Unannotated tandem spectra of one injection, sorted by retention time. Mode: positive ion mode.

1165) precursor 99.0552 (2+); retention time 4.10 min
54.0341 | 0.031
55.0375 | 0.029
56.0497 | 0.023
57.0450 | 0.163
57.0575 | 0.060
58.0290 | 0.236
58.0483 | 0.034
58.0528 | 0.101
58.0653 | 0.025
59.0606 | 0.024
71.0491 | 0.039
71.0604 | 0.051
72.0444 | 0.271
79.0542 | 0.030
81.0698 | 0.067
82.0417 | 0.020
82.0480 | 0.152
84.0556 | 0.013
99.0552 | 1.000

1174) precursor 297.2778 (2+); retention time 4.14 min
55.0545 | 0.334
57.0701 | 0.651
59.0494 | 0.182
67.0543 | 0.271
69.0699 | 1.000
71.0855 | 0.506
79.0542 | 0.137
81.0698 | 0.616
83.0854 | 0.944
85.1011 | 0.277
93.0698 | 0.353
95.0854 | 0.693
97.0647 | 0.352
97.1011 | 0.781
107.0854 | 0.390
109.1011 | 0.367
111.0804 | 0.239
111.1167 | 0.347
121.1011 | 0.649
123.1167 | 0.176
125.0960 | 0.176
135.1167 | 0.667
139.1117 | 0.156
149.1324 | 0.414
163.1480 | 0.232
177.1636 | 0.127
247.2416 | 0.258
265.2521 | 0.130

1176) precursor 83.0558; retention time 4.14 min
55.0545 | 0.349
56.0498 | 1.000

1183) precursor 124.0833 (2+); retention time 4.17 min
73.8465 | 0.006
82.0525 | 0.011
83.0560 | 0.014
83.0604 | 0.056
124.0870 | 1.000

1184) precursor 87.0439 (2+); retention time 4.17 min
59.0494 | 0.643
87.0440 | 1.000

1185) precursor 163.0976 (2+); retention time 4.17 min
54.0342 | 1.000
55.0545 | 0.179
57.0702 | 0.522
59.0494 | 0.149
81.0447 | 0.693
83.0856 | 0.040
87.0440 | 0.091
89.0597 | 0.413
101.0961 | 0.105
107.0492 | 0.127
107.0703 | 0.084
107.0855 | 0.075
121.1014 | 0.061
122.0712 | 0.593
135.0806 | 0.082
163.0978 | 0.308

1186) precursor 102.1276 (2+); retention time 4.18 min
57.0701 | 0.044
58.0653 | 0.043
59.0606 | 0.008
60.0446 | 0.007
60.0558 | 0.006
60.0639 | 0.006
72.0808 | 0.021
74.0600 | 0.006
74.0964 | 0.115
102.1277 | 1.000

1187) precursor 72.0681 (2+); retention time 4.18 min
54.0342 | 0.102
55.0420 | 0.502
56.0497 | 0.021
57.0450 | 0.021
72.0682 | 1.000

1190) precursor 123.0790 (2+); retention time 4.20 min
82.0525 | 1.000
123.0798 | 0.083

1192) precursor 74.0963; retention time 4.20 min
56.0498 | 0.026
74.0964 | 1.000

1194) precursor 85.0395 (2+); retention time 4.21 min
85.0396 | 1.000
85.0761 | 0.009

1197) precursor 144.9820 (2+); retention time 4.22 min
57.0701 | 0.041
62.9292 | 0.144
89.0596 | 0.042
103.9555 | 0.045
121.9661 | 1.000

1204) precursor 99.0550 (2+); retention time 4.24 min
53.0389 | 0.039
55.0374 | 0.026
56.0497 | 0.040
57.0450 | 0.199
57.0576 | 0.058
58.0290 | 0.291
58.0528 | 0.082
58.0654 | 0.045
59.0605 | 0.026
67.0543 | 0.022
69.0699 | 0.012
71.0492 | 0.045
71.0603 | 0.037
72.0444 | 0.242
79.0542 | 0.153
81.0447 | 0.023
81.0698 | 0.157
82.0480 | 0.170
82.0650 | 0.034
84.0555 | 0.025
99.0552 | 1.000

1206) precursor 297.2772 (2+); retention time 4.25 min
55.0545 | 0.304
57.0701 | 0.680
67.0543 | 0.255
69.0699 | 1.000
71.0855 | 0.477
81.0698 | 0.572
83.0854 | 0.862
85.1011 | 0.255
93.0698 | 0.331
95.0854 | 0.651
97.0647 | 0.311
97.1011 | 0.752
101.0596 | 0.453
102.0630 | 0.235
107.0854 | 0.369
109.1011 | 0.372
111.0804 | 0.214
111.1167 | 0.351
121.1011 | 0.625
123.1167 | 0.180
125.0961 | 0.152
135.1167 | 0.591
139.1117 | 0.139
149.1324 | 0.361
163.1480 | 0.228
177.1636 | 0.133
247.2416 | 0.208
265.2520 | 0.137

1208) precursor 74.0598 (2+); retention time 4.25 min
56.0498 | 0.820
74.0600 | 1.000

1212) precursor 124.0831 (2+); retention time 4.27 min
73.8467 | 0.005
82.0524 | 0.007
83.0560 | 0.017
83.0603 | 0.055
124.0869 | 1.000

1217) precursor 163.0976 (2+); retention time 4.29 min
54.0342 | 1.000
55.0545 | 0.173
57.0702 | 0.463
81.0447 | 0.677
82.0525 | 0.069
89.0596 | 0.461
91.6223 | 0.066
101.0960 | 0.099
107.0491 | 0.183
107.0703 | 0.090
107.0855 | 0.068
121.1010 | 0.040
122.0712 | 0.678
135.0804 | 0.090
140.0819 | 0.040
163.0976 | 0.339

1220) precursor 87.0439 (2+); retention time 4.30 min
53.0025 | 0.013
59.0494 | 0.159
69.0699 | 0.011
70.0651 | 0.020
87.0440 | 1.000

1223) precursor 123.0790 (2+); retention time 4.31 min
82.0525 | 1.000
123.0798 | 0.075

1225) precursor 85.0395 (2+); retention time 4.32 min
85.0396 | 1.000
85.0760 | 0.009

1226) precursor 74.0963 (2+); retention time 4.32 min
56.0498 | 0.013
74.0964 | 1.000

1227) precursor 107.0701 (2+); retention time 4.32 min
66.0339 | 1.000
79.0542 | 0.143
89.0596 | 0.535
91.0542 | 0.249
105.0699 | 0.112

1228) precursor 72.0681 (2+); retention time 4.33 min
54.0341 | 0.147
55.0420 | 0.546
72.0682 | 1.000

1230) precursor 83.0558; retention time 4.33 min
55.0545 | 0.400
56.0498 | 1.000

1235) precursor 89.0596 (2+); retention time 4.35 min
54.4679 | 0.029
56.3575 | 0.032
62.5011 | 0.032
64.8616 | 0.033
69.4005 | 0.036
71.0685 | 0.066
72.0443 | 0.081
72.8813 | 0.039
83.6141 | 0.040
89.0596 | 1.000
95.9407 | 0.031
95.9856 | 0.038
100.1898 | 0.041
104.2345 | 0.032

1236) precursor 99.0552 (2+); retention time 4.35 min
53.0389 | 0.015
54.0341 | 0.014
55.0182 | 0.012
55.0374 | 0.036
56.0497 | 0.039
57.0450 | 0.144
57.0576 | 0.079
58.0290 | 0.208
58.0483 | 0.033
58.0528 | 0.100
58.0654 | 0.069
59.0606 | 0.029
67.0543 | 0.017
71.0492 | 0.076
71.0604 | 0.040
72.0444 | 0.277
79.0542 | 0.041
81.0446 | 0.014
81.0699 | 0.089
82.0417 | 0.034
82.0480 | 0.159
84.0556 | 0.043
99.0553 | 1.000

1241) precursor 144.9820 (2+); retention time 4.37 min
57.0702 | 0.046
62.9292 | 0.152
89.0597 | 0.055
103.9555 | 0.042
121.9661 | 1.000

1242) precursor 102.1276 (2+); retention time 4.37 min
57.0702 | 0.042
58.0654 | 0.046
58.0735 | 0.007
59.0494 | 0.152
60.0639 | 0.008
72.0808 | 0.017
74.0601 | 0.007
74.0964 | 0.132
102.1277 | 1.000

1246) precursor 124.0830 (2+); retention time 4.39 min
82.0525 | 0.009
83.0560 | 0.016
83.0603 | 0.047
124.0870 | 1.000

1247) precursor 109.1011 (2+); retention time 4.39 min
55.0545 | 0.072
67.0543 | 0.864
69.0699 | 0.035
81.0699 | 0.269
107.0855 | 0.041
109.1012 | 1.000

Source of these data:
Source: Mus musculus
Mass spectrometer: Thermo Exactive Plus Orbitrap
Sample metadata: genotype: wild type; treatment: cystine starvation plus LPS; material: bone marrow-derived macrophages; method: HILIC, positive mode; time: 9 h; chromatography: HILIC; XBridge BEH Amide (150 x 2.1mm, 2.5um)
Dataset: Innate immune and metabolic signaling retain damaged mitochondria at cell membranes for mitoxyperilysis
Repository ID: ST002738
